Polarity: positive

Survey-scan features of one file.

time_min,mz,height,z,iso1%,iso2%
7.96,531.293,5.6e1,-,-,-
7.96,551.304,2.8e1,-,-,-
7.96,100.506,2.6e1,-,-,-
7.97,299.237,2.3e1,-,-,-
7.97,547.292,2.6e1,-,-,-
7.97,529.272,1.5e1,-,-,-
7.98,182.979,2.7e1,-,-,-
7.98,184.986,2.1e1,-,-,-
7.98,608.313,2.1e1,-,-,-
7.99,637.248,1.4e1,-,-,-
8.00,154.991,2.2e1,-,-,-
8.00,145.936,1.9e1,-,-,-
8.01,199.988,1.3e1,-,-,-
8.02,111.986,3.3e1,-,-,-
8.02,241.890,2.6e1,-,-,-
8.03,171.994,2.3e1,-,-,-
8.05,143.962,1.9e1,-,-,-
8.05,156.967,1.5e1,-,-,-
8.06,186.960,7.1e1,-,-,-
8.07,141.961,6.4e1,-,-,-
8.08,241.881,2.8e1,-,-,-
8.09,143.959,1.7e1,-,-,-
8.11,100.510,2.5e1,-,-,-
8.13,111.983,3.3e1,-,-,-
8.13,258.883,1.6e1,-,-,-
8.14,169.977,2.3e1,-,-,-
8.15,186.959,6.6e1,-,-,-
8.15,467.276,1.2e1,-,-,-
8.16,241.889,2.6e1,-,-,-
8.16,182.976,2.6e1,-,-,-
8.21,149.955,1.3e1,-,-,-
8.24,303.877,1.3e1,-,-,-
8.25,143.961,1.9e1,-,-,-
8.26,141.958,6.7e1,-,-,-
8.26,154.990,2.7e1,-,-,-
8.26,158.002,1.2e1,-,-,-
8.27,111.523,1.9e1,-,-,-
8.30,115.967,2.6e1,-,-,-
8.30,112.956,1.5e1,-,-,-
8.31,111.518,1.5e1,-,-,-
8.32,111.981,3.4e1,-,-,-
8.35,154.988,2.4e1,-,-,-
8.38,156.968,2.3e1,-,-,-
8.38,184.990,1.8e1,-,-,-
8.41,112.957,2.3e1,-,-,-
8.41,169.977,2.9e1,-,-,-
8.44,154.993,3.0e1,-,-,-
8.45,139.987,2.8e1,-,-,-
8.46,115.965,3.3e1,-,-,-
8.46,184.986,2.1e1,-,-,-
8.47,171.997,2.2e1,-,-,-
8.48,112.961,2.2e1,-,-,-
8.48,149.953,1.7e1,-,-,-
8.49,114.972,1.8e1,-,-,-
8.51,159.968,2.2e1,-,-,-
8.54,110.018,4.5e1,-,-,-
8.55,169.981,2.4e1,-,-,-
8.55,258.892,2.1e1,-,-,-
8.56,303.881,1.4e1,-,-,-
8.57,241.886,2.8e1,-,-,-
8.58,139.991,3.3e1,-,-,-
8.60,117.962,1.2e1,-,-,-
8.60,114.075,1.2e1,-,-,-
8.61,143.960,2.7e1,-,-,-
8.62,154.990,3.1e1,-,-,-
8.62,165.985,1.5e1,-,-,-
8.63,114.968,1.8e1,-,-,-
8.64,169.980,3.1e1,-,-,-
8.65,159.968,2.4e1,-,-,-
8.65,303.888,2.2e1,-,-,-
8.66,111.981,2.8e1,-,-,-
8.66,112.513,1.2e1,-,-,-
8.67,145.929,2.0e1,-,-,-
8.68,111.984,3.8e1,-,-,-
8.68,184.985,2.3e1,-,-,-
8.68,112.959,2.5e1,-,-,-
8.69,182.987,1.8e1,-,-,-
8.70,241.892,2.8e1,-,-,-
8.72,139.988,2.8e1,-,-,-
8.73,111.517,1.9e1,-,-,-
8.76,112.965,2.2e1,-,-,-
8.79,303.890,1.4e1,-,-,-
8.79,140.995,1.1e1,-,-,-
8.80,186.961,6.5e1,-,-,-
8.81,172.969,1.2e1,-,-,-
8.82,111.982,3.1e1,-,-,-
8.83,143.963,2.4e1,-,-,-
8.84,159.965,2.4e1,-,-,-
8.85,154.988,2.3e1,-,-,-
8.85,169.981,2.0e1,-,-,-
8.85,145.946,1.7e1,-,-,-
8.87,275.202,2.3e1,-,-,-
8.88,184.982,2.8e1,-,-,-
8.88,112.518,1.3e1,-,-,-
8.88,113.012,1.3e1,-,-,-
8.91,112.961,2.1e1,-,-,-
8.91,243.892,1.1e1,-,-,-
8.95,171.995,2.1e1,-,-,-
8.96,100.012,1.3e1,-,-,-
8.97,143.962,2.7e1,-,-,-
8.97,165.981,1.4e1,-,-,-
8.97,117.931,1.3e1,-,-,-
8.98,169.976,2.7e1,-,-,-
9.00,145.927,1.7e1,-,-,-
9.00,112.517,1.3e1,-,-,-
9.01,117.958,1.5e1,-,-,-
9.02,113.016,1.4e1,-,-,-
9.03,112.958,2.0e1,-,-,-
9.04,186.956,6.1e1,-,-,-
9.04,114.972,1.5e1,-,-,-
9.05,101.070,1.1e1,-,-,-
9.06,111.984,3.4e1,-,-,-
9.06,139.989,2.8e1,-,-,-
9.08,466.221,6.2e1,1,46,-
9.08,121.065,5.8e1,-,-,-
9.08,486.098,5.6e1,1,38,-
9.08,281.101,2.9e1,-,-,-
9.08,157.998,1.2e1,-,-,-
9.09,791.404,1.6e1,-,-,-
9.09,147.068,1.2e1,-,-,-
9.11,267.119,5.4e1,-,-,-
9.11,156.970,2.0e1,-,-,-
9.15,425.135,2.1e1,-,-,-
9.15,405.209,1.5e1,-,-,-
9.16,433.236,2.7e1,-,-,-
9.16,369.167,1.8e1,-,-,-
9.17,111.519,2.1e1,-,-,-
9.17,114.973,1.2e1,-,-,-
9.19,199.988,1.3e1,-,-,-
9.21,142.965,1.5e1,-,-,-
9.23,140.996,1.3e1,-,-,-
9.24,182.977,2.5e1,-,-,-
9.25,186.959,6.7e1,-,-,-
9.26,112.961,2.3e1,-,-,-
9.26,156.964,1.4e1,-,-,-
9.26,243.885,1.3e1,-,-,-
9.27,128.954,7.1e1,-,-,-
9.27,112.517,1.4e1,-,-,-
9.28,145.931,1.9e1,-,-,-
9.29,139.990,2.9e1,-,-,-
9.31,111.984,4.1e1,-,-,-
9.31,169.977,3.3e1,-,-,-
9.32,115.966,3.0e1,-,-,-
9.32,114.971,1.3e1,-,-,-
9.33,140.998,1.5e1,-,-,-
9.33,223.990,1.1e1,-,-,-
9.34,139.987,3.3e1,-,-,-
9.38,102.025,1.2e1,-,-,-
9.39,141.964,5.5e1,-,-,-
9.40,154.987,2.3e1,-,-,-
9.41,143.959,2.2e1,-,-,-
9.44,182.987,2.9e1,-,-,-
9.44,114.971,2.4e1,-,-,-
9.47,130.969,6.8e1,-,-,-
9.47,143.964,2.3e1,-,-,-
9.50,159.967,2.2e1,-,-,-
9.53,184.985,3.0e1,-,-,-
9.53,117.958,1.3e1,-,-,-
9.54,139.990,3.0e1,-,-,-
9.56,140.995,2.4e1,-,-,-
9.56,112.959,2.2e1,-,-,-
9.57,186.957,7.1e1,-,-,-
9.59,112.964,2.2e1,-,-,-
9.59,145.958,1.3e1,-,-,-
9.61,138.981,1.3e1,-,-,-
9.61,182.981,2.6e1,-,-,-
9.64,241.884,3.1e1,-,-,-
9.65,114.972,1.5e1,-,-,-
9.66,115.966,2.7e1,-,-,-
9.66,153.984,1.5e1,-,-,-
9.67,139.987,5.1e1,-,-,-
9.67,140.994,1.3e1,-,-,-
9.68,186.957,7.1e1,-,-,-
9.68,100.014,1.3e1,-,-,-
9.70,149.953,1.3e1,-,-,-
9.71,139.993,3.1e1,-,-,-
9.71,182.977,3.0e1,-,-,-
9.73,241.887,3.1e1,-,-,-
9.74,184.991,2.7e1,-,-,-
9.74,117.958,1.7e1,-,-,-
9.76,145.930,2.0e1,-,-,-
9.76,113.014,1.4e1,-,-,-
9.77,114.969,1.2e1,-,-,-
9.80,303.883,1.7e1,-,-,-
9.81,169.975,2.3e1,-,-,-
9.81,112.961,2.2e1,-,-,-
9.82,101.070,1.2e1,-,-,-
9.83,158.002,1.1e1,-,-,-
9.83,183.083,4.5e1,-,-,-
9.85,115.969,2.5e1,-,-,-
9.86,169.978,1.9e1,-,-,-
9.86,140.996,1.8e1,-,-,-
9.87,117.934,1.6e1,-,-,-
9.88,199.984,1.1e1,-,-,-
9.89,184.983,3.1e1,-,-,-
9.89,241.887,3.0e1,-,-,-
9.94,183.080,3.3e1,-,-,-
9.96,114.970,1.6e1,-,-,-
9.97,159.965,1.7e1,-,-,-
9.98,165.985,1.1e1,-,-,-
